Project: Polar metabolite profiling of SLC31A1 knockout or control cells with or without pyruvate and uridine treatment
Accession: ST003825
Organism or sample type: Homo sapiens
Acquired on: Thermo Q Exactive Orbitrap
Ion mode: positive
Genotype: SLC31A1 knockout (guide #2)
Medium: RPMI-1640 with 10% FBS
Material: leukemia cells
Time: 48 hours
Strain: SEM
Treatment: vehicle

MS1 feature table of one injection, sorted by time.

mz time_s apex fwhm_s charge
319.123 490 9.5e4 9 -
429.062 490 8.2e4 18 -
405.112 490 7.9e4 25 -
251.051 490 7.9e4 18 -
168.011 490 7.8e4 18 -
227.066 490 7.6e4 40 -
252.097 490 7.5e4 40 -
352.086 490 5.9e4 16 -
352.122 491 9.9e4 76 -
386.128 491 7.6e4 24 -
331.064 491 7.1e4 19 -
285.071 491 6.7e4 13 -
356.117 491 6.5e4 9 -
666.129 493 3.2e5 13 1
407.080 493 2.0e5 28 -
203.056 493 1.7e5 13 -
146.081 493 1.3e5 36 -
194.084 493 9.9e4 104 -
361.074 493 9.6e4 18 -
157.049 493 8.2e4 57 -
329.097 493 7.8e4 12 -
516.119 493 7.4e4 19 -
372.091 493 5.8e4 28 -
238.092 494 4.1e5 18 -
162.076 494 2.8e5 61 -
148.097 494 1.1e5 52 -
354.101 494 8.2e4 34 -
322.105 494 6.3e4 9 -
302.097 496 2.0e5 16 -
563.107 496 1.1e5 11 -
317.047 496 8.7e4 18 -
314.084 496 8.7e4 12 -
286.113 496 6.3e4 10 -
123.988 497 1.7e5 16 -
166.090 497 1.1e5 24 -
279.090 497 7.6e4 19 -
157.061 497 5.4e4 17 -
486.144 497 4.5e4 6 -
347.057 499 3.0e5 21 -
628.130 499 8.2e4 15 -
